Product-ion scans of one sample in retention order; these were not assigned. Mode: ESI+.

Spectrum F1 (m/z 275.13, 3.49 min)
229.122 ... 999
188.083 ... 349
189.090 ... 129
230.126 ... 123
147.117 ... 29
133.101 ... 27
105.070 ... 26
119.086 ... 26
214.098 ... 26

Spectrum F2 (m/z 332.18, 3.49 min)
295.152 ... 999
313.163 ... 934
314.165 ... 300
296.155 ... 286
162.055 ... 241
163.058 ... 224
253.105 ... 208
175.058 ... 130
174.055 ... 108
255.121 ... 86
203.090 ... 71
189.074 ... 68
252.102 ... 56
294.149 ... 52
254.108 ... 45
188.071 ... 42
202.086 ... 40
121.101 ... 40
122.105 ... 33
243.121 ... 30
271.116 ... 28
164.060 ... 27

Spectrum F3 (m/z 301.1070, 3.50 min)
255.102 ... 999
273.112 ... 644
227.107 ... 180
256.105 ... 111
274.116 ... 80
229.123 ... 68

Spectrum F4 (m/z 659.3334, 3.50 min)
312.159 ... 999
294.149 ... 624
330.170 ... 400
313.161 ... 100
295.153 ... 75
162.055 ... 58
331.175 ... 42

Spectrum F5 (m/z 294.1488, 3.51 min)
294.149 ... 999
252.102 ... 785
174.055 ... 201
202.086 ... 178
214.086 ... 100
253.105 ... 86
121.101 ... 82
188.071 ... 75
266.117 ... 68
198.055 ... 44
200.071 ... 44
133.101 ... 42
238.086 ... 39
107.086 ... 37
162.055 ... 35
93.070 ... 28
276.138 ... 28
95.086 ... 27
81.070 ... 25
105.070 ... 24
226.086 ... 21
175.058 ... 21

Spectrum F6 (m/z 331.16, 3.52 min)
294.149 ... 999
312.159 ... 959
295.152 ... 495
313.162 ... 482
162.055 ... 424
252.101 ... 255
174.055 ... 249
202.086 ... 107
188.070 ... 96
254.117 ... 89
253.105 ... 71
163.058 ... 63
121.101 ... 62
314.165 ... 45
175.058 ... 28
203.090 ... 25
214.086 ... 24
242.118 ... 24
204.065 ... 23
296.155 ... 21
200.070 ... 20

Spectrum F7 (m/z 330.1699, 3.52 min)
294.149 ... 999
312.159 ... 905
162.055 ... 348
252.102 ... 187
174.055 ... 181
295.152 ... 119
313.163 ... 119
254.118 ... 107
330.169 ... 83
188.071 ... 79
202.086 ... 74
121.102 ... 57
214.086 ... 38
270.113 ... 33
204.066 ... 30
284.164 ... 26
242.117 ... 26
253.106 ... 25
151.112 ... 22
256.098 ... 22
200.070 ... 22

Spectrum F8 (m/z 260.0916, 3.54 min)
260.091 ... 999
245.068 ... 416
246.071 ... 42
241.086 ... 35
244.060 ... 28
230.045 ... 12
216.064 ... 12
242.089 ... 11
213.091 ... 9

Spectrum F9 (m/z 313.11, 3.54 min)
225.091 ... 999
162.055 ... 350
174.055 ... 326
253.085 ... 283
313.107 ... 207
281.081 ... 195
285.112 ... 183
294.149 ... 167
252.102 ... 135
226.094 ... 106
239.107 ... 70
295.153 ... 60
254.090 ... 54
123.117 ... 54
298.084 ... 53
188.071 ... 52
202.085 ... 47
163.058 ... 46
267.102 ... 44
270.088 ... 34
175.058 ... 34
109.101 ... 28

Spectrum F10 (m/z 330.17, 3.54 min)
312.159 ... 999
294.148 ... 999
162.055 ... 425
295.152 ... 395
313.162 ... 364
174.055 ... 250
252.102 ... 249
188.071 ... 103
202.086 ... 101
254.117 ... 91
330.170 ... 85
121.101 ... 65
163.058 ... 61
253.103 ... 50
214.086 ... 42
242.118 ... 37
187.075 ... 35
270.112 ... 34
175.058 ... 34
204.066 ... 33
314.166 ... 32
200.071 ... 30

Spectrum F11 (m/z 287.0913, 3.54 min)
241.086 ... 999
259.096 ... 613
213.091 ... 147
242.089 ... 135
260.100 ... 66
215.106 ... 29
185.096 ... 28
255.102 ... 24
227.070 ... 23

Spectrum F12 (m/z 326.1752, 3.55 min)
326.175 ... 999
176.070 ... 678
188.071 ... 214
308.164 ... 137
266.117 ... 79
298.180 ... 48
121.101 ... 43
177.074 ... 42
151.111 ... 33
200.071 ... 29
109.065 ... 27
270.112 ... 21
123.117 ... 21
202.086 ... 19
216.102 ... 18
309.168 ... 17
109.101 ... 17
230.118 ... 17
244.096 ... 15
81.070 ... 14
93.070 ... 14

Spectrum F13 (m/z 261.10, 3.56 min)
245.068 ... 999
246.071 ... 291
242.089 ... 111
244.060 ... 73
230.043 ... 48
216.065 ... 48
214.094 ... 34
243.092 ... 30
247.073 ... 29

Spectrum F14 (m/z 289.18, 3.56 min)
137.060 ... 999
165.127 ... 799
203.106 ... 751
163.075 ... 405
229.122 ... 298
289.179 ... 125
121.101 ... 110
243.091 ... 109
257.067 ... 105
123.117 ... 104
191.107 ... 93
204.110 ... 84
151.075 ... 79
261.102 ... 74
166.131 ... 70
271.168 ... 64
131.085 ... 63
81.070 ... 62
242.089 ... 61
123.080 ... 60
138.063 ... 59
149.060 ... 59

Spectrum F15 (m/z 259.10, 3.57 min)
241.086 ... 999
245.068 ... 742
259.096 ... 587
213.091 ... 182
242.089 ... 135
244.059 ... 38
225.886 ... 35
215.106 ... 32
230.045 ... 27
214.094 ... 22

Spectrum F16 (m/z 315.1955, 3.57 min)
297.185 ... 999
171.116 ... 409
209.132 ... 275
251.179 ... 269
255.101 ... 248
109.101 ... 247
185.132 ... 228
95.086 ... 200
279.174 ... 175
256.170 ... 166
227.178 ... 162
298.187 ... 157
269.189 ... 153
211.148 ... 143
213.090 ... 135
107.086 ... 134
195.117 ... 129
197.132 ... 126
255.174 ... 124
133.101 ... 124
183.117 ... 122
169.101 ... 112

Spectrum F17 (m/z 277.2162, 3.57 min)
93.070 ... 999
81.070 ... 747
107.086 ... 693
277.216 ... 605
95.086 ... 579
67.055 ... 566
79.055 ... 544
121.101 ... 464
135.117 ... 406
109.101 ... 356
69.070 ... 344
133.101 ... 337
111.081 ... 336
71.086 ... 320
83.086 ... 295
149.132 ... 283
147.117 ... 280
119.085 ... 274
55.055 ... 268
161.132 ... 260
105.070 ... 252
91.055 ... 222

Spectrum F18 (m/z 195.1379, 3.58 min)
81.070 ... 999
135.117 ... 777
93.070 ... 725
133.101 ... 518
67.055 ... 507
95.086 ... 504
107.086 ... 416
79.055 ... 343
195.138 ... 337
91.055 ... 318
149.132 ... 282
159.117 ... 278
177.127 ... 251
85.029 ... 203
131.085 ... 180
69.070 ... 171
81.034 ... 161
121.101 ... 161
90.948 ... 150
83.050 ... 147
117.070 ... 147
97.065 ... 139

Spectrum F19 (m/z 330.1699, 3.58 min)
312.159 ... 999
294.148 ... 980
162.055 ... 343
252.102 ... 197
174.055 ... 177
313.163 ... 127
295.152 ... 123
254.118 ... 96
330.170 ... 90
202.086 ... 82
188.070 ... 75
186.055 ... 70
285.112 ... 60
121.101 ... 51
109.101 ... 46
256.095 ... 31
242.116 ... 30
204.065 ... 28
270.112 ... 26
284.164 ... 25
151.112 ... 25

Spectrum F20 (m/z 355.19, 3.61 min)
355.188 ... 999
337.177 ... 577
338.180 ... 94
337.218 ... 21
177.127 ... 16
140.143 ... 16
126.127 ... 14
95.086 ... 13
79.055 ... 13
293.192 ... 13

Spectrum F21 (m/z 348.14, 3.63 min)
294.149 ... 999
252.102 ... 550
348.136 ... 538
330.125 ... 206
174.055 ... 171
295.152 ... 155
202.086 ... 73
121.101 ... 69
162.055 ... 62
253.105 ... 62
214.086 ... 51
188.070 ... 39
109.101 ... 33
331.128 ... 32
312.160 ... 32
216.102 ... 24
173.117 ... 23

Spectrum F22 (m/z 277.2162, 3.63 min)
93.070 ... 999
107.086 ... 782
277.216 ... 719
67.055 ... 579
81.070 ... 565
79.055 ... 532
135.117 ... 516
121.101 ... 514
95.086 ... 512
69.070 ... 323
71.086 ... 310
109.101 ... 308
105.070 ... 300
119.086 ... 293
133.101 ... 288
149.132 ... 265
83.086 ... 249
55.055 ... 240
147.117 ... 239
161.132 ... 232
91.055 ... 204
163.112 ... 195

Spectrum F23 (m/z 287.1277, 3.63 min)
269.117 ... 999
241.122 ... 988
270.120 ... 129
242.125 ... 104
209.096 ... 87
185.096 ... 66
272.068 ... 61
226.098 ... 55
287.129 ... 52
213.127 ... 34
161.096 ... 33
201.091 ... 33
254.092 ... 31
135.044 ... 29
175.075 ... 29
83.049 ... 25
227.105 ... 25
97.065 ... 23

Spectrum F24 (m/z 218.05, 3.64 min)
202.026 ... 999
218.052 ... 511
203.029 ... 207
173.059 ... 84
161.059 ... 31
174.031 ... 23
115.054 ... 21

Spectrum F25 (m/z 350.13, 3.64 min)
294.149 ... 999
252.102 ... 624
350.133 ... 578
295.152 ... 546
253.105 ... 245
174.055 ... 210
332.123 ... 209
296.155 ... 95
202.086 ... 90
121.101 ... 80
331.128 ... 69
162.054 ... 65
175.058 ... 63
188.071 ... 61
214.086 ... 45
254.109 ... 33
312.160 ... 32
333.127 ... 32
216.103 ... 31
107.086 ... 29
203.090 ... 27
133.101 ... 24

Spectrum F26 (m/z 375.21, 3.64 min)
375.214 ... 999
276.129 ... 165
275.125 ... 75
331.224 ... 75
357.204 ... 67
277.132 ... 34
141.052 ... 32
285.147 ... 20
257.151 ... 14
216.042 ... 12

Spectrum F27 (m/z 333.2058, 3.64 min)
83.050 ... 999
216.042 ... 196
173.132 ... 185
163.148 ... 142
171.117 ... 116
235.133 ... 113
189.127 ... 97
131.085 ... 89
191.143 ... 74
217.122 ... 71
55.055 ... 70
333.205 ... 61
277.143 ... 59
147.117 ... 56
188.047 ... 53
269.190 ... 40
105.070 ... 36
119.086 ... 36
84.053 ... 33
107.086 ... 31
231.138 ... 31
161.133 ... 29

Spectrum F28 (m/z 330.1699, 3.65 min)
312.159 ... 999
294.149 ... 963
162.055 ... 344
174.055 ... 262
229.086 ... 197
252.102 ... 193
243.065 ... 162
313.162 ... 137
295.151 ... 126
244.073 ... 112
243.102 ... 87
202.086 ... 87
254.117 ... 84
330.169 ... 81
121.101 ... 77
109.101 ... 70
188.070 ... 70
285.112 ... 52
215.107 ... 41
95.086 ... 41
93.070 ... 40
242.118 ... 37

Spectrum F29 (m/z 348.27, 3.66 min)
294.148 ... 999
252.102 ... 512
330.125 ... 196
174.055 ... 187
295.152 ... 175
121.101 ... 79
202.086 ... 77
253.105 ... 67
162.055 ... 60
109.101 ... 46
214.086 ... 45
173.117 ... 43
188.071 ... 42
312.160 ... 40
331.129 ... 28
155.106 ... 22
67.055 ... 22

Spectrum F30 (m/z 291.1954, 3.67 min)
161.096 ... 999
81.070 ... 928
119.085 ... 900
291.195 ... 829
145.101 ... 727
147.080 ... 720
273.184 ... 719
133.101 ... 718
149.096 ... 697
131.086 ... 647
95.086 ... 632
93.070 ... 626
135.080 ... 619
107.086 ... 607
79.055 ... 518
105.070 ... 506
121.065 ... 430
107.050 ... 428
67.055 ... 417
121.101 ... 404
123.080 ... 395
157.101 ... 395

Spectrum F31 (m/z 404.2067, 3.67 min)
312.159 ... 999
162.055 ... 256
294.148 ... 145
313.162 ... 121
63.967 ... 106
192.065 ... 80
174.054 ... 77
252.102 ... 48
114.092 ... 43
121.101 ... 39

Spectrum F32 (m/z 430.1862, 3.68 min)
294.148 ... 999
312.159 ... 401
252.102 ... 236
162.055 ... 164
295.152 ... 163
174.055 ... 97
254.117 ... 79
188.071 ... 77
202.086 ... 69
121.101 ... 47
313.162 ... 45
242.117 ... 44
214.086 ... 35
270.112 ... 25

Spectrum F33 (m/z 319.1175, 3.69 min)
215.106 ... 999
241.085 ... 910
229.086 ... 620
243.101 ... 378
217.049 ... 319
203.034 ... 275
213.091 ... 196
161.060 ... 183
200.083 ... 169
259.096 ... 154
269.081 ... 137
187.111 ... 123
242.090 ... 107
205.049 ... 91
216.110 ... 82
230.089 ... 73
201.054 ... 66
201.090 ... 57
231.101 ... 50
189.054 ... 48
301.106 ... 47
287.091 ... 42

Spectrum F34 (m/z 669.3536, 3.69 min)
308.164 ... 999
344.185 ... 378
326.175 ... 359
309.167 ... 122
188.070 ... 95
176.070 ... 89
266.117 ... 82
218.081 ... 64
345.188 ... 47
327.177 ... 45
268.133 ... 38
202.086 ... 36
216.102 ... 30
256.132 ... 28

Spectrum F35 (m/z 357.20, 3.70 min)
313.214 ... 999
357.203 ... 770
339.192 ... 159
314.216 ... 147
58.066 ... 140
165.089 ... 127
114.091 ... 57
227.175 ... 37
162.066 ... 29
334.808 ... 27
81.070 ... 25
123.117 ... 25
152.863 ... 24
56.960 ... 23
348.386 ... 23
327.758 ... 22
66.027 ... 20

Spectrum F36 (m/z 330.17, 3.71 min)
312.159 ... 999
225.091 ... 561
162.055 ... 234
294.148 ... 205
253.086 ... 201
313.163 ... 131
271.096 ... 128
174.055 ... 97
285.112 ... 82
252.102 ... 74
202.086 ... 48
215.106 ... 40
121.101 ... 39
188.071 ... 35
201.091 ... 27
243.101 ... 26
197.097 ... 25
189.074 ... 24
299.090 ... 22
257.117 ... 21

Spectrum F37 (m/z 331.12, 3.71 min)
225.091 ... 999
312.159 ... 661
253.085 ... 332
313.162 ... 220
271.096 ... 198
162.055 ... 192
285.112 ... 133
294.148 ... 132
226.095 ... 116
174.055 ... 78
215.107 ... 62
197.096 ... 61
252.102 ... 54
202.086 ... 51
201.091 ... 46
295.153 ... 45
243.101 ... 38
254.090 ... 36
257.117 ... 29
272.100 ... 28
163.058 ... 27
299.092 ... 24

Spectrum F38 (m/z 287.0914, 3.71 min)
287.091 ... 999
272.068 ... 387
211.075 ... 202
227.070 ... 184
255.065 ... 148
269.117 ... 96
241.122 ... 84
228.078 ... 74
273.072 ... 48
183.081 ... 46
241.087 ... 32
256.069 ... 28
226.095 ... 25
212.081 ... 24
259.097 ... 22
271.060 ... 18
137.059 ... 17
213.090 ... 14
195.092 ... 14
185.096 ... 13
244.072 ... 13
243.101 ... 13

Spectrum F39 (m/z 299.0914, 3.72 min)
253.086 ... 999
225.091 ... 933
201.055 ... 666
211.075 ... 589
257.080 ... 486
254.089 ... 346
239.070 ... 344
69.034 ... 315
255.102 ... 302
197.096 ... 271
226.094 ... 251
245.044 ... 237
271.096 ... 212
202.058 ... 165
201.091 ... 161
212.079 ... 152
109.101 ... 134
182.073 ... 125
210.067 ... 117
229.085 ... 117
179.085 ... 112
253.194 ... 112

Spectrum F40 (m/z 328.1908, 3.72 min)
188.071 ... 999
189.074 ... 208
312.159 ... 161
176.071 ... 71
123.117 ... 61
254.118 ... 44
162.055 ... 38
294.149 ... 38
202.086 ... 36
242.117 ... 24
310.180 ... 21

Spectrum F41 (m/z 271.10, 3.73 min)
225.091 ... 999
253.086 ... 555
271.096 ... 253
226.094 ... 116
243.101 ... 88
256.073 ... 74
254.089 ... 72
201.090 ... 48
95.086 ... 47
229.085 ... 41
69.070 ... 38
215.106 ... 35
197.096 ... 32
93.070 ... 31
135.081 ... 30
229.052 ... 26
150.969 ... 25
109.101 ... 24
81.070 ... 23
155.107 ... 23
211.075 ... 22
121.101 ... 21

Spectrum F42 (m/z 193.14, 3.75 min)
119.049 ... 999
120.053 ... 173
193.142 ... 128
100.076 ... 81
72.045 ... 41

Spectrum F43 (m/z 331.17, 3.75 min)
312.159 ... 999
313.162 ... 400
162.055 ... 340
174.055 ... 99
294.148 ... 93
163.058 ... 55
252.102 ... 53
225.091 ... 40
121.101 ... 38
295.152 ... 32
314.165 ... 30
151.112 ... 25

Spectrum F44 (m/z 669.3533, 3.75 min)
308.164 ... 999
344.185 ... 409
326.175 ... 396
309.167 ... 115
188.070 ... 110
266.117 ... 86
176.071 ... 84
218.082 ... 75
268.133 ... 53
345.188 ... 46
327.177 ... 43
256.133 ... 33
202.086 ... 30
216.102 ... 25

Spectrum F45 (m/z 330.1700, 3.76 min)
312.159 ... 999
162.055 ... 253
313.162 ... 142
294.149 ... 80
174.055 ... 76
252.101 ... 35
330.170 ... 28
121.101 ... 25

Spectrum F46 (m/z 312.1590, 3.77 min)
312.159 ... 999
162.055 ... 464
174.055 ... 163
294.149 ... 119
252.101 ... 74
283.096 ... 62
121.101 ... 59
284.164 ... 31
188.070 ... 29
151.112 ... 28
202.086 ... 27
284.100 ... 25
109.065 ... 25
123.117 ... 23
163.058 ... 22
98.097 ... 20
295.152 ... 16
256.097 ... 16
244.097 ... 16
81.070 ... 13
270.113 ... 13
95.086 ... 12

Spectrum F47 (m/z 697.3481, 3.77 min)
308.164 ... 999
294.149 ... 984
326.175 ... 835
386.195 ... 687
266.118 ... 227
312.159 ... 189
309.167 ... 134
295.151 ... 130
176.070 ... 128
202.086 ... 118
188.070 ... 114
252.102 ... 110
327.178 ... 99
344.184 ... 92
200.070 ... 79
308.129 ... 38
387.200 ... 37
254.117 ... 35
114.091 ... 29
326.214 ... 27
284.128 ... 23
216.102 ... 20

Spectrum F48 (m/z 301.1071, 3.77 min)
283.096 ... 999
301.107 ... 822
269.081 ... 507
286.083 ... 244
268.073 ... 190
255.101 ... 180
241.086 ... 171
284.100 ... 132
225.091 ... 121
242.093 ... 83
197.096 ... 70
270.085 ... 59
185.096 ... 47
107.086 ... 45
273.111 ... 44
97.101 ... 40
109.101 ... 38
251.070 ... 34
213.091 ... 34
125.096 ... 32
188.070 ... 32
258.086 ... 31

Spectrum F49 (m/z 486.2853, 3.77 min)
486.285 ... 999
360.180 ... 560
330.170 ... 225
468.275 ... 224
450.264 ... 169
204.066 ... 162
318.171 ... 130
294.148 ... 107
312.160 ... 96
174.055 ... 78
361.183 ... 76
469.278 ... 56
162.054 ... 51
252.101 ... 48
114.092 ... 48
342.170 ... 40
346.166 ... 30
451.267 ... 29
440.280 ... 29
331.174 ... 27
308.164 ... 26
326.174 ... 15

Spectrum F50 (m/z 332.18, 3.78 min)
313.163 ... 999
314.165 ... 312
162.055 ... 178
163.058 ... 163
295.152 ... 87
175.058 ... 62
286.115 ... 51
174.055 ... 46
253.106 ... 43
312.160 ... 30
285.112 ... 29
121.102 ... 28
296.155 ... 22
225.091 ... 20

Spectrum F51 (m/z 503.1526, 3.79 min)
155.031 ... 999
503.151 ... 594
241.104 ... 563
157.047 ... 413
270.014 ... 394
285.037 ... 315
81.031 ... 248
114.092 ... 85
225.110 ... 70
140.044 ... 66
227.088 ... 56
109.063 ... 54
74.061 ... 48
313.031 ... 46
283.019 ... 35
139.177 ... 34
252.002 ... 33

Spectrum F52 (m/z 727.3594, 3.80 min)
324.159 ... 999
344.185 ... 930
342.170 ... 714
326.175 ... 562
308.164 ... 387
188.070 ... 239
218.081 ... 193
266.117 ... 190
120.044 ... 173
306.149 ... 170
132.044 ... 169
176.070 ... 142
345.189 ... 140
294.149 ... 120
325.163 ... 106
343.174 ... 96
174.055 ... 69
282.148 ... 66
327.178 ... 52
309.167 ... 50
280.169 ... 47
121.101 ... 40

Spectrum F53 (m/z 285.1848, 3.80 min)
285.185 ... 999
121.065 ... 260
267.174 ... 73
213.127 ... 60
211.112 ... 30
145.101 ... 29
173.096 ... 29
171.080 ... 28
201.091 ... 26
239.143 ... 26
175.075 ... 26
159.117 ... 25
225.128 ... 25
199.112 ... 24
243.101 ... 24
257.117 ... 24
95.086 ... 23
159.080 ... 23
185.096 ... 22
197.095 ... 21
133.101 ... 21
105.070 ... 21

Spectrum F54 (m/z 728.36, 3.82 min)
324.159 ... 999
344.185 ... 910
342.170 ... 717
326.174 ... 544
308.164 ... 385
345.189 ... 300
266.117 ... 291
188.070 ... 289
325.162 ... 285
218.081 ... 220
120.045 ... 216
343.174 ... 212
132.044 ... 183
176.070 ... 172
327.179 ... 169
306.149 ... 152
309.167 ... 131
294.148 ... 121
174.055 ... 107
282.148 ... 87
267.120 ... 80
150.055 ... 71

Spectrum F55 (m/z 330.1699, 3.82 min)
312.159 ... 999
162.055 ... 268
313.162 ... 145
294.148 ... 125
174.055 ... 77
252.101 ... 34
330.170 ... 26
121.102 ... 26
225.091 ... 24
285.110 ... 23
202.086 ... 20
188.070 ... 20

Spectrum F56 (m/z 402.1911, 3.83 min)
294.148 ... 999
312.159 ... 362
252.101 ... 227
162.055 ... 191
295.152 ... 130
174.055 ... 90
188.071 ... 85
254.116 ... 84
202.086 ... 68
313.163 ... 59
121.101 ... 57
114.091 ... 52
253.105 ... 23
189.090 ... 22
214.086 ... 22

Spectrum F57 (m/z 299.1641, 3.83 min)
123.080 ... 999
121.065 ... 210
187.111 ... 206
177.091 ... 156
225.127 ... 145
205.122 ... 123
299.164 ... 122
239.143 ... 104
149.096 ... 104
95.049 ... 98
95.086 ... 69
197.132 ... 64
197.096 ... 62
253.086 ... 62
109.101 ... 60
183.117 ... 60
211.111 ... 55
161.096 ... 54
253.195 ... 54
185.096 ... 53
225.091 ... 53
163.111 ... 51

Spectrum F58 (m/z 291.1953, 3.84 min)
161.096 ... 999
149.096 ... 921
291.194 ... 785
119.086 ... 720
147.080 ... 663
95.086 ... 662
81.070 ... 597
145.101 ... 588
133.101 ... 568
273.186 ... 519
135.080 ... 487
105.070 ... 473
69.070 ... 471
67.055 ... 465
107.086 ... 460
131.085 ... 445
93.070 ... 440
79.055 ... 439
107.049 ... 402
91.055 ... 379
109.065 ... 367
123.080 ... 366

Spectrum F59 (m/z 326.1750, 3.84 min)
326.174 ... 999
176.070 ... 626
266.117 ... 273
188.070 ... 244
200.070 ... 196
308.163 ... 180
74.060 ... 141
109.101 ... 109
162.055 ... 72
174.055 ... 68
121.101 ... 63
177.074 ... 48
290.118 ... 43
280.132 ... 41
202.086 ... 38
298.180 ... 36
267.121 ... 34
308.128 ... 33
250.086 ... 32
81.070 ... 31
216.102 ... 30
107.086 ... 28

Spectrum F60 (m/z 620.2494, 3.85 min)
308.164 ... 999
249.076 ... 981
218.058 ... 667
326.175 ... 433
266.117 ... 395
188.070 ... 311
176.071 ... 258
344.185 ... 254
202.086 ... 244
218.080 ... 124
216.102 ... 119
309.167 ... 116
203.033 ... 109
219.063 ... 96
268.133 ... 88
250.079 ... 82
284.128 ... 68
245.045 ... 63
348.156 ... 62
327.179 ... 59
121.101 ... 37
228.102 ... 37

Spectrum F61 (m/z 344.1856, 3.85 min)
308.164 ... 999
326.175 ... 978
176.070 ... 353
188.070 ... 173
266.117 ... 172
327.178 ... 167
309.168 ... 164
268.133 ... 87
202.086 ... 81
216.102 ... 74
344.185 ... 69
256.133 ... 44
121.101 ... 37
284.128 ... 31
228.101 ... 29
298.179 ... 27
177.074 ... 26
267.120 ... 22
200.071 ... 21

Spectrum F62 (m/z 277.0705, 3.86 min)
262.047 ... 999
277.070 ... 748
216.042 ... 400
247.023 ... 291
219.029 ... 149
244.036 ... 109
263.050 ... 101
233.044 ... 72
229.013 ... 72
188.047 ... 60
217.046 ... 43
248.027 ... 32
171.044 ... 32
201.018 ... 31
159.044 ... 27
187.039 ... 24
218.057 ... 21

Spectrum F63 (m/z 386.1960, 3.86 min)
308.165 ... 999
326.175 ... 696
266.118 ... 510
176.071 ... 286
188.071 ... 232
386.197 ... 159
202.086 ... 154
309.168 ... 148
327.179 ... 115
216.102 ... 102
200.071 ... 81
344.186 ... 78
268.133 ... 64
267.121 ... 61
228.102 ... 55
121.101 ... 49
284.129 ... 36
109.102 ... 35
226.086 ... 31
284.165 ... 30
214.086 ... 27
218.081 ... 26

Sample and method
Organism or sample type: Euphorbiaceae
Acquired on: Q-Exactive Plus
Preparation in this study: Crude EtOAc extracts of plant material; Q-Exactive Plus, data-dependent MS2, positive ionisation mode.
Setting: New Caledonia
Method: Q-Exactive Plus, ddMS2, positive mode
Extract: ethyl acetate
Material: plant crude extract
Study: New Caledonian Euphorbiaceae part1
MassIVE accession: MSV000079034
